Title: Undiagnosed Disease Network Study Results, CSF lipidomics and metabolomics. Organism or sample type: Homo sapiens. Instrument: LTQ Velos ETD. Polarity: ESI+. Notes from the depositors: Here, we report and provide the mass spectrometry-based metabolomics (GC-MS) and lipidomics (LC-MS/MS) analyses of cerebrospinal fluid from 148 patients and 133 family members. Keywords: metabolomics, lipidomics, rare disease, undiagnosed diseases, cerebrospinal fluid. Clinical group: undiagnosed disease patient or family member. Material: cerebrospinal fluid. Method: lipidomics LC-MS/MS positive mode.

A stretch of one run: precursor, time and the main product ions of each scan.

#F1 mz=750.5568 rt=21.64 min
183.9785	6416
184.9930	2628
186.0966	3770
343.1373	1093
371.1693	2326
412.2997	1635
588.5787	1108
605.9402	1318
620.2525	1231
652.4612	2909
663.3247	10000
664.8530	1758
668.4987	1242
675.6825	1066
676.4733	1665
687.5574	1011
688.5090	1456
689.6940	1261
690.3994	3750
692.2637	2194
702.6975	1178
706.5465	1176
707.3711	3750
714.3892	1714
715.4559	2788
731.8888	4633
732.6658	6766
733.5089	3727

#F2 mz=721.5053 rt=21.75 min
184.0732	10000
185.0773	685
300.2120	374
494.4073	407
535.0396	388

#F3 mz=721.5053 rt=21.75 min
183.9445	9787
241.1385	1432
437.1343	1178
517.3162	1226
531.2264	1446
561.5235	889
573.5802	1403
591.3441	942
597.5469	994
605.2177	1340
617.4085	1693
633.2726	1668
636.1148	1528
636.7885	1165
647.4721	2358
658.3649	887
660.4349	936
661.3694	5520
662.4918	1627
663.3062	1810
665.4788	935
675.3810	2156
679.0498	1101
685.4551	2989
694.2505	2912
702.7169	1470
703.4631	10000
704.5417	5494

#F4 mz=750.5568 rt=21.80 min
95.0849	503
109.1005	409
120.9660	2487
145.9981	630
164.0081	6509
184.0735	303
305.2854	861
412.2606	530
441.2375	1798
443.2533	369
587.5394	2837
609.5208	2483
707.4985	10000

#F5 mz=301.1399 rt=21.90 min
111.0997	769
165.1388	597
170.0268	390
171.0206	427
177.1785	808
189.0684	453
219.1588	308
221.1292	326
240.1693	10000
241.1119	1185
242.2085	966
245.1436	594
254.8135	349
259.1035	561
283.1017	526

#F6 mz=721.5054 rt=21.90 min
95.0846	1063
125.0969	572
127.9024	498
146.9903	507
164.9640	551
167.2000	606
175.1035	445
177.0539	514
184.0733	10000
185.0765	854
213.1008	502
266.0396	461
289.0382	470
341.9807	532
465.3557	683
642.4175	609

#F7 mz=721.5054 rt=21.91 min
171.1945	1472
184.0721	10000
387.1400	1786
409.1953	1434
459.2851	1797
465.3174	7153
483.3580	4227
513.7995	1622
531.0560	2113
547.4257	1624
551.5507	2901
591.4444	3091
636.2397	2052
647.3942	1815
657.5273	1503
659.4551	1377
660.9199	5275
661.5880	9863
663.6456	3141
675.7892	1630
676.6970	1748
677.5364	1714
685.6441	2430
689.6078	1364
694.5333	3732
702.8931	4700
703.6187	7637
704.5302	6326

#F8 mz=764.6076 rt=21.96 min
184.0368	10000
185.0391	2756
186.0248	1079

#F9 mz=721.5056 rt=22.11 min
116.8990	1306
149.8117	1275
171.8041	1185
183.8677	1215
184.0727	10000
216.8461	1192
217.2512	1320
225.8092	1241
239.0801	1256
242.2997	1064
314.1269	1129
351.8245	946
351.8516	904
387.0190	1215
425.0355	1257
435.8795	1176
470.1880	1224
481.1299	1079
689.1795	1130

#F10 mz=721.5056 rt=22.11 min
184.0366	2885
239.1222	1255
293.2925	1376
435.3641	1032
437.2227	1174
465.3775	2547
483.3623	1660
531.3932	1075
551.5029	3241
580.5483	1755
589.3227	1152
591.2816	2233
597.4357	1093
598.5901	8351
632.5471	1284
643.5762	2072
646.8919	1115
658.8286	1086
661.3633	10000
662.4937	1285
663.5495	2193
665.5189	2064
685.6334	3820
686.7074	1693
694.7720	2159
702.5057	3918
703.5090	5777
704.5197	5512

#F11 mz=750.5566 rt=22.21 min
609.5930	324
624.5945	1042
625.5792	10000
626.6268	5615
652.6472	304
663.5266	1324
690.5856	531
707.4708	1989
715.7042	417
731.0592	315
731.8408	653
732.6069	1656
733.5774	1019

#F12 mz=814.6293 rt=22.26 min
184.0356	10000
185.0594	1078
186.0888	424
795.6998	591
796.7432	1277
797.6968	462

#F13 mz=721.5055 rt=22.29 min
97.1003	2344
123.0417	3128
135.1527	2270
150.8495	2141
165.1535	2211
181.0856	2770
184.0728	10000
226.9999	2576
342.6819	2378
376.2289	2417
412.1183	2525
425.3072	2733
463.2455	2151
471.5319	2259
472.6623	2053
475.3890	2231
580.5419	5717
622.4860	2864
657.1817	2424
696.8445	2164

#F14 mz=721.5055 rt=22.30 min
183.9477	1350
325.2624	986
369.1837	915
477.2905	987
494.3453	1031
517.4644	1270
521.4303	933
579.5629	1324
580.5249	10000
585.0284	901
595.2936	940
604.7064	1031
633.1152	1432
636.3346	1412
645.3678	864
647.4120	896
658.4233	1155
661.3558	6753
662.1321	1613
663.6750	1149
675.4709	1091
677.2795	990
685.6003	1365
691.3734	1099
694.5856	3444
702.6389	1718
703.5797	7134
704.6010	5686

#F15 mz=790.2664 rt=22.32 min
184.0731	5483
185.0768	689
237.0793	10000
238.0798	2664
239.0757	2549
311.0977	381

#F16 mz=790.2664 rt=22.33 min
183.9972	2288
185.0007	372
207.0763	870
237.0227	10000
238.0525	3059
239.0276	3906
311.0717	1255
312.1580	527
313.1545	706
355.0643	675
357.0682	380
371.0669	864
372.0736	345
373.1453	485
385.1048	374
431.1465	397
447.1906	442
461.1317	470
535.1515	415
609.1898	477
747.3837	314

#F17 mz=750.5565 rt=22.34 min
369.1105	422
523.5583	396
558.5103	431
603.5701	539
607.5836	802
609.4428	1890
620.3613	563
625.4598	10000
626.5137	6030
663.4601	2524
664.9860	1481
665.7919	486
673.7947	612
674.4305	477
687.4706	402
689.7626	851
690.5803	1848
691.6011	1012
692.5630	740
697.4901	470
707.5244	1208
714.6240	692
715.6897	623
723.5875	1106
732.4803	4192
733.5111	1212
739.0613	1127
741.8801	711

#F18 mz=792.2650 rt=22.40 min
184.0732	1174
223.0616	329
237.0793	10000
238.0800	4976
239.0757	6704
240.0768	1227
241.0720	580
311.0976	363
313.0948	402
650.5831	386

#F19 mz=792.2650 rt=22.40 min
206.9024	947
226.9391	947
236.9795	9799
237.9675	5838
239.0016	10000
239.9892	1860
240.9907	1092
312.0639	1017
313.0535	1694
357.0279	1236
372.9631	1203
374.1092	899
387.1436	1244
446.9261	961
521.1542	815
611.1792	990
651.4404	2105
716.5768	1517
717.5913	882
731.7158	1772
732.5668	1813
748.3865	1984
749.4611	1527
761.5881	1363
762.5220	1201
773.6008	1506
774.4957	2362
775.5908	863

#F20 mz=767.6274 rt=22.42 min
197.9860	10000
685.3257	486
707.2952	398
708.3578	309
725.4662	341
749.5394	800
750.5207	349

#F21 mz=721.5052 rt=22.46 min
118.8433	3019
118.9167	3245
123.0421	4844
184.0734	10000
204.0152	3131
319.1898	3390
338.0659	3773
445.9443	3166
539.6746	4025
562.0837	3479
651.5540	3256
653.2941	4438
703.5351	3911

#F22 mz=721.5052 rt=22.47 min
311.2402	962
319.1765	958
419.3000	1340
465.4235	1992
479.2091	2570
489.3800	1225
533.3500	1125
591.3365	2693
605.3298	1135
609.3715	1183
633.2567	968
636.3229	3655
647.4803	2879
657.4618	1428
658.4079	2056
660.6990	1204
661.5305	10000
663.4471	3398
664.5543	1101
665.5011	2023
673.4651	1089
675.5718	1472
685.5206	2979
689.3410	1654
694.5306	2997
702.8252	2143
703.5524	8377
704.5714	5108

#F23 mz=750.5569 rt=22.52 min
284.3077	688
480.4052	584
595.4113	711
614.1105	590
615.4517	568
625.6758	1542
626.6346	10000
627.6501	778
648.8848	670
652.8398	787
662.8969	1350
663.5736	3010
665.3674	1958
666.3308	634
673.7018	821
686.5016	579
687.4774	1100
688.2693	563
689.7350	949
690.5430	3447
692.5088	1328
707.5289	724
715.5998	1145
723.7943	956
732.0219	3517
732.7053	4411
733.6232	2431
738.3041	604

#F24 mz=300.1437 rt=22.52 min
97.1050	538
109.1464	2042
112.0957	880
121.0979	780
123.0696	2100
129.8866	1862
137.0584	694
138.0275	938
153.0139	1078
168.1302	1834
170.9628	1699
188.0025	631
190.0862	2442
198.1375	871
211.2513	2376
212.0766	1508
225.1141	866
226.0667	1363
237.2064	697
240.1097	1672
241.0238	1228
242.0729	2076
243.2708	1281
264.1076	1027
273.2609	1341
282.2462	7466
283.2735	10000
290.0307	562

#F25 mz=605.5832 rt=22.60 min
95.0854	472
109.1011	473
135.1172	413
225.2213	429
272.2970	338
299.2578	9072
346.3327	10000
570.5469	4304

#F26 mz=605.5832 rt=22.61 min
299.2084	7954
300.2279	329
345.3423	419
346.2937	7119
569.5605	543
570.4910	8608
588.4462	10000

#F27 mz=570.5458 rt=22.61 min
121.0294	476
123.0805	633
125.0999	396
135.0334	1500
137.0234	531
149.1011	598
151.1495	354
158.1912	437
172.2161	367
207.1812	553
225.1474	5365
253.2931	373
254.2551	2923
271.2355	991
272.2723	10000
299.2142	4485
328.3032	1808
496.4591	1044

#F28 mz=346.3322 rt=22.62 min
81.1090	745
83.0903	489
93.0273	446
95.0455	993
96.0292	564
97.0572	934
98.1325	482
99.1376	371
107.1335	541
109.0575	442
111.0261	706
114.0960	424
120.9929	2074
122.0623	367
123.1449	493
135.0576	2240
136.0386	549
139.0371	405
149.1185	984
150.1080	467
158.1669	663
163.1201	532
172.2006	801
253.2767	708
254.2675	5400
272.3006	10000
290.3261	500
346.3308	4709

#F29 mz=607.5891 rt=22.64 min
133.8399	444
148.1876	433
162.1341	433
213.8064	435
250.2860	457
299.2577	817
300.2599	1414
301.2643	1099
332.1476	425
346.3330	782
347.3366	1425
348.3401	1370
427.2632	511
439.2036	1210
495.2650	10000
551.3301	5269
572.5535	1635

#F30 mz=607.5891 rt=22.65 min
299.2109	2119
300.2032	3943
301.2091	2284
346.2501	1399
347.2499	3181
348.2665	2834
495.2632	438
551.2188	3701
571.6074	776
572.5070	8179
589.4814	1025
590.4959	10000

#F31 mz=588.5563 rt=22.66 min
225.1539	1600
243.1815	1353
254.2449	316
272.2605	874
290.2641	1109
299.2123	5439
300.2664	810
345.3337	940
346.2930	6680
568.5775	381
569.5534	2231
570.4971	10000

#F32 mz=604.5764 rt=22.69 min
299.2569	6470
300.1958	377
344.3515	367
345.3391	6055
568.5170	421
569.5137	8345
586.6176	941
587.5244	10000

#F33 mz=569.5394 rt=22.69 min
121.0024	497
123.0438	545
135.0076	1102
137.0544	617
149.0690	748
151.0349	358
158.1082	395
163.0890	404
172.1267	400
207.1135	587
225.1362	5156
254.2339	2869
272.2584	10000
299.2083	2083
328.2649	1703
496.4672	908

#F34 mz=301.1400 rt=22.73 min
67.0588	135
69.0944	203
73.0811	112
81.1094	723
82.1017	503
84.0539	160
96.1116	607
103.0088	215
109.0667	641
110.0972	693
123.1303	455
124.0792	406
177.2117	234
187.1637	147
189.2403	172
225.2818	309
226.2159	2125
227.2089	648
240.2497	2522
241.0976	195
243.2826	357
244.2376	1925
245.2658	1548
256.1985	175
259.1229	501
283.2481	494
284.2440	305
301.1369	10000

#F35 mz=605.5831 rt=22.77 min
299.2981	3760
300.2780	4116
346.3418	3267
347.3492	4482
551.3969	752
570.5826	774
571.5593	8110
588.6028	1112
589.5551	10000

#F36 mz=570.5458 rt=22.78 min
121.0748	180
123.1327	127
135.0496	267
136.0820	115
137.0752	140
149.0715	219
158.1259	92
163.1165	83
172.1508	147
207.1944	164
225.1875	1272
226.2000	292
254.3169	676
255.3017	191
272.3372	2382
273.3326	782
299.2991	955
300.2620	295
328.3348	550
329.3630	122
496.5983	244
497.5153	116
554.4476	83
563.0257	153
570.5446	10000

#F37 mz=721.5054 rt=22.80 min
102.0053	6736
123.0004	7244
184.0750	9344
241.9205	8374
244.2092	7747
312.1726	8066
336.1129	9267
364.3039	10000
432.6621	9172
489.0748	7954
570.5988	8788
651.2720	8924

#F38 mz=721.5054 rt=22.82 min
409.1771	1115
419.2533	1571
426.9269	1245
459.1921	1229
475.2886	1108
493.2680	1677
563.4003	1085
589.3127	1062
591.3133	1864
601.4648	1515
605.3845	1241
633.6057	1656
636.2103	2164
643.4429	1021
647.2766	1837
658.6905	1017
661.2980	10000
662.2694	1694
663.2922	2502
665.4257	1162
675.4474	2043
684.7820	1224
685.4429	3143
686.5953	1782
694.5381	3378
702.5926	3325
703.6202	8494
704.5513	4596

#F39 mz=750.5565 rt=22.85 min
183.9862	10000
184.9785	2654
185.9870	420
300.1097	310
385.0841	353
575.6160	369
626.7572	483
663.5516	838
664.3841	384
665.2772	595
687.4208	737
689.4631	467
690.4752	1049
692.4773	1458
704.5040	431
714.3926	677
715.5049	1164
722.5088	352
723.6817	302
731.5891	941
732.6634	3071
733.5684	1230
741.9647	363

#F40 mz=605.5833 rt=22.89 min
299.2246	7720
345.3440	302
346.3315	6187
517.3582	307
545.4958	604
547.4485	363
569.5574	1181
570.5135	8110
587.5187	2820
588.5080	10000

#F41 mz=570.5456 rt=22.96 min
121.0247	428
123.0648	738
135.0075	938
137.0553	386
149.0662	449
151.0570	535
158.1604	437
163.1374	480
207.1713	501
225.1888	3951
254.2648	2397
272.2683	10000
273.2086	736
299.2490	2966
309.2728	409
327.0954	359
328.3131	1902
371.1935	1991
387.2592	364
413.0951	411
485.2639	402
486.1180	371
496.5063	863
508.1143	414
510.2087	448
551.6717	956
552.5749	2465
553.3832	6716

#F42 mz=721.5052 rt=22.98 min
91.0442	6415
212.1895	6360
255.1190	9246
255.7276	7114
386.4250	6109
421.2045	6943
472.8499	6501
498.8121	6918
549.3115	9115
602.6605	7179
605.3576	10000
609.6940	6953

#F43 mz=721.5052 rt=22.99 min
339.0884	1264
373.2215	864
425.1418	894
459.3971	1207
573.3400	1237
585.2370	1323
591.2546	1706
595.3170	1862
621.2194	1203
633.4536	1019
634.4866	1326
636.3053	3498
643.1139	1027
645.4362	1001
647.5339	2450
658.4578	978
661.3129	10000
663.3173	2123
667.4946	903
675.5754	2019
685.3907	3226
686.5624	3485
687.1962	869
693.9796	1049
694.6057	1608
702.6597	3594
703.4788	9466
704.5206	5020

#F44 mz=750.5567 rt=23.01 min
184.0043	2138
185.0476	1146
494.4174	1521
603.6070	852
607.3925	825
614.7508	1334
626.7266	1604
652.6012	906
662.5074	1087
663.4549	5059
665.1505	4472
669.4692	1323
676.5284	1254
687.5895	2469
689.5438	2046
690.5130	4248
691.6793	1967
692.6033	4183
701.5058	922
702.3782	1064
704.6110	989
714.5868	1608
715.5688	3304
723.5970	1622
731.6283	1977
732.5474	10000
733.5531	3591
742.0231	894

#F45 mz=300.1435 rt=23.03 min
83.0446	416
86.0403	650
95.0616	2710
97.0705	1244
106.0944	560
109.0627	894
114.1544	785
122.1593	669
139.0479	4620
151.1646	1204
152.0226	803
168.0744	1130
182.1883	3717
199.9775	1511
201.1796	413
212.1792	928
216.1787	914
222.1006	1016
229.2639	1004
240.1287	3563
240.7463	409
252.1115	2556
254.2737	2052
258.0921	1330
259.2901	3857
265.2004	781
282.1313	10000
283.2457	5456

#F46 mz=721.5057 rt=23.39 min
120.0328	6193
123.0418	9197
133.9134	6889
184.0745	10000
197.0782	7595
246.8513	6894
409.7637	9572
520.8160	7478
568.9081	7313
688.5140	7386

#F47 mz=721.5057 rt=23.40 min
343.1910	1040
461.4694	920
477.3501	853
481.3687	974
483.3632	1258
505.4714	790
531.4246	881
591.4112	2037
595.4648	1123
629.1323	832
633.2496	1049
636.2692	3103
647.3536	1709
660.4175	1544
661.3930	10000
663.3286	1677
664.4528	881
668.8000	764
675.6086	1766
676.4001	1593
685.5518	2118
686.7167	3285
689.5541	920
694.5781	1483
702.5738	2545
703.5630	9597
704.5784	4517
712.8252	785

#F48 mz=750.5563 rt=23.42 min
146.9815	1636
154.1232	394
426.3185	332
626.5840	10000
669.4747	305

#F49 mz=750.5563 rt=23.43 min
426.4974	360
626.5667	10000
665.5443	355
687.6268	307
690.6547	342
715.6129	356
731.5870	395
732.5813	913
733.6129	354

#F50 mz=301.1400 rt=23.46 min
111.0591	792
115.1216	841
123.0266	643
132.9367	383
137.0045	500
139.0763	329
179.1726	731
191.1446	309
225.1656	1680
227.1319	910
240.1967	10000
241.1281	1598
241.8915	865
243.2284	976
245.1327	665
258.2004	330
265.0864	961
273.2151	496
283.2641	2163
284.1426	1232

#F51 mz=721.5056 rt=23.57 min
103.0865	5046
112.0670	4908
123.0415	10000
123.1156	8250
234.0431	4967
252.7919	6119
256.9940	7118
275.7519	6195
276.3281	5681
323.2246	6090
323.8642	5723
369.9561	5171
442.7120	6717
477.1662	5017
477.3419	6103
526.5729	5238
527.7192	5058
534.8907	5810
549.3135	7222
605.3771	7548
662.0272	5393
674.8066	5347
703.5057	6341
